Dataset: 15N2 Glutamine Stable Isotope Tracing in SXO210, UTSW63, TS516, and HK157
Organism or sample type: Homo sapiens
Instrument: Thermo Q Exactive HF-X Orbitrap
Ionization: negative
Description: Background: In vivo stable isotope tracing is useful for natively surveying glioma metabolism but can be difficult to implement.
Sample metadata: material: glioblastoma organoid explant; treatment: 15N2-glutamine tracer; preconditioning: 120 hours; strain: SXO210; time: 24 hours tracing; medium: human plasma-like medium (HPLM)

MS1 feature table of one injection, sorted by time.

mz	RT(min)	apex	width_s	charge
336.327	1.11	6.5e5	8	-
396.348	1.11	6.1e5	5	-
416.022	1.11	5.5e5	5	-
325.311	1.11	5.3e5	10	-
395.389	1.11	5.0e5	10	-
840.269	1.11	4.4e5	10	-
383.316	1.11	3.9e5	11	-
255.251	1.11	3.8e5	18	-
173.082	1.11	3.8e5	14	-
846.304	1.11	3.5e5	5	-
165.021	1.11	3.3e5	15	-
250.145	1.11	3.1e5	8	-
396.029	1.13	6.3e5	7	-
864.313	1.13	6.3e5	8	-
598.314	1.13	5.6e5	8	-
423.420	1.13	5.0e5	11	-
353.179	1.13	5.0e5	12	-
692.340	1.13	4.7e5	14	-
425.363	1.13	4.4e5	8	-
296.259	1.13	4.2e5	12	-
397.332	1.13	3.8e5	14	-
410.221	1.13	3.6e5	9	-
167.023	1.13	3.6e5	11	-
415.321	1.13	3.5e5	23	-
664.308	1.13	3.2e5	10	-
489.277	1.13	3.2e5	9	-
212.075	1.13	3.0e5	28	-
313.078	1.13	2.8e5	7	-
411.348	1.13	2.7e5	15	-
381.337	1.13	2.7e5	7	-
448.324	1.13	2.5e5	15	-
737.594	1.13	2.2e5	12	-
323.168	1.15	7.5e5	14	-
138.941	1.15	7.3e5	33	-
267.233	1.15	6.7e5	11	-
435.957	1.15	6.5e5	11	-
313.238	1.15	6.4e5	14	-
369.301	1.15	6.0e5	11	-
295.137	1.15	6.0e5	10	-
417.210	1.15	5.9e5	11	-
337.184	1.15	5.5e5	14	-
195.139	1.15	5.3e5	17	-
307.158	1.15	5.1e5	16	-
485.348	1.15	5.0e5	10	-
209.085	1.15	5.0e5	10	-
526.014	1.15	4.4e5	8	-
449.173	1.15	4.1e5	6	-
411.242	1.15	3.8e5	12	-
207.139	1.15	3.7e5	20	-
70.818	1.15	3.4e5	15	-
144.975	1.15	3.2e5	27	-
79.957	1.15	3.2e5	15	-
308.259	1.15	2.8e5	9	-
275.169	1.15	2.7e5	8	-
80.012	1.15	2.5e5	23	-
235.064	1.15	2.5e5	11	-
280.952	1.15	2.5e5	5	-
381.247	1.15	2.5e5	14	-
473.024	1.15	2.4e5	6	-
374.028	1.15	2.4e5	7	-
294.065	1.15	2.3e5	8	-
381.231	1.17	7.4e5	11	-
397.226	1.17	7.3e5	10	-
279.123	1.17	6.7e5	10	-
70.817	1.17	6.3e5	11	-
324.031	1.17	6.1e5	8	-
367.216	1.17	5.9e5	10	-
327.163	1.17	5.6e5	12	-
319.231	1.17	5.3e5	10	-
350.306	1.17	5.0e5	7	-
471.332	1.17	5.0e5	9	-
160.892	1.17	4.3e5	6	-
225.198	1.17	4.3e5	12	-
251.096	1.17	4.3e5	8	-
323.149	1.17	4.2e5	9	-
318.980	1.17	4.2e5	11	-
74.025	1.17	4.0e5	8	-
112.051	1.17	4.0e5	17	-
99.045	1.17	4.0e5	40	-
352.322	1.17	3.7e5	10	-
321.174	1.17	3.4e5	16	-
648.009	1.17	3.4e5	7	-
544.024	1.17	3.3e5	7	-
457.317	1.17	3.2e5	17	-
283.291	1.17	3.1e5	8	-
197.028	1.17	3.1e5	11	-
520.286	1.17	2.9e5	6	-
300.490	1.17	2.8e5	27	-
266.147	1.17	2.7e5	14	-
283.118	1.17	2.6e5	11	-
296.044	1.17	2.6e5	9	-
403.196	1.17	2.5e5	7	-
355.285	1.17	2.5e5	10	-
365.176	1.17	2.5e5	10	-
319.241	1.17	2.5e5	12	-
371.189	1.17	2.5e5	7	-
147.045	1.17	2.3e5	8	-
465.304	1.17	2.2e5	16	-
310.275	1.17	2.2e5	8	-
327.254	1.17	2.1e5	10	-
291.079	1.18	7.4e5	9	-
283.276	1.18	7.0e5	15	-
145.050	1.18	7.0e5	10	-
283.356	1.18	6.1e5	7	-
395.247	1.18	5.4e5	11	-
105.962	1.18	4.9e5	10	-
237.080	1.18	4.8e5	24	-
443.301	1.18	3.6e5	11	-
285.207	1.18	3.5e5	15	-
352.997	1.18	3.4e5	22	-
286.202	1.18	3.1e5	11	-
323.256	1.18	3.1e5	10	-
279.160	1.18	3.1e5	16	-
343.994	1.18	2.9e5	18	-
413.197	1.18	2.8e5	16	-
283.224	1.18	2.8e5	10	-
221.082	1.18	2.8e5	10	-
224.028	1.18	2.3e5	8	-
291.160	1.18	2.0e5	10	-
429.285	1.18	1.8e5	8	-
325.166	1.20	7.2e5	14	2
277.144	1.20	6.3e5	16	-
164.065	1.20	6.0e5	23	-
98.025	1.20	6.0e5	61	-
138.944	1.20	5.2e5	34	-
697.490	1.20	5.2e5	14	-
182.964	1.20	4.9e5	11	-
89.024	1.20	4.8e5	19	-
184.938	1.20	4.8e5	26	-
317.249	1.20	4.6e5	12	-
304.236	1.20	4.1e5	6	-
124.007	1.20	3.7e5	17	-
683.474	1.20	3.7e5	15	-
477.289	1.20	3.6e5	11	-
170.997	1.20	3.6e5	33	-
133.066	1.20	3.3e5	17	-
117.929	1.20	3.2e5	67	-
318.158	1.20	3.1e5	10	-
349.241	1.20	3.1e5	10	-
328.285	1.20	2.9e5	15	-
370.332	1.20	2.7e5	8	-
155.004	1.20	2.5e5	8	-
489.212	1.20	2.2e5	15	-
111.045	1.20	2.0e5	28	-
255.265	1.22	4.5e5	12	-
255.197	1.22	4.4e5	19	-
235.137	1.22	3.9e5	11	-
159.894	1.22	2.8e5	26	-
214.145	1.22	2.3e5	10	-
163.040	1.22	2.3e5	18	-
229.181	1.22	1.7e5	11	-
239.202	1.24	7.4e5	14	-
225.186	1.24	6.8e5	10	-
195.102	1.24	5.2e5	14	-
79.957	1.24	4.7e5	20	-
425.258	1.24	4.1e5	16	-
308.198	1.24	3.9e5	10	-
225.149	1.24	3.4e5	30	-
168.999	1.24	3.3e5	28	-
367.231	1.24	3.1e5	15	-
156.895	1.24	3.0e5	24	-
339.254	1.24	2.8e5	19	-
127.113	1.24	2.7e5	8	-
437.239	1.24	2.5e5	19	-
115.040	1.26	7.0e5	69	-
342.199	1.26	4.7e5	12	-
78.959	1.26	4.5e5	12	-
239.096	1.26	4.2e5	8	-
311.223	1.26	4.0e5	31	-
453.234	1.26	3.7e5	11	-
333.155	1.26	3.4e5	19	-
362.145	1.26	3.2e5	12	-
311.186	1.26	3.2e5	18	-
86.025	1.26	3.1e5	15	-
665.354	1.26	3.0e5	14	-
193.087	1.26	3.0e5	7	-
241.054	1.26	2.8e5	9	-
585.328	1.26	2.8e5	18	-
311.132	1.26	2.7e5	12	-
295.155	1.26	2.4e5	12	-
283.147	1.26	2.2e5	19	-
155.071	1.28	6.2e5	20	-
283.178	1.28	5.6e5	12	-
113.061	1.28	5.3e5	24	-
72.993	1.28	5.3e5	28	-
243.160	1.28	2.5e5	30	-
505.207	1.28	2.2e5	18	-
151.113	1.30	7.2e5	12	-
135.915	1.30	5.2e5	30	-
241.039	1.30	4.9e5	27	-
295.227	1.30	4.7e5	6	-
241.108	1.30	4.0e5	15	-
164.981	1.30	3.5e5	15	-
265.157	1.30	2.7e5	16	-
96.009	1.30	2.6e5	34	-
311.067	1.30	2.5e5	17	-
263.165	1.30	2.5e5	16	-
113.024	1.30	2.5e5	43	-
325.148	1.30	2.3e5	9	-
211.170	1.30	2.2e5	11	-
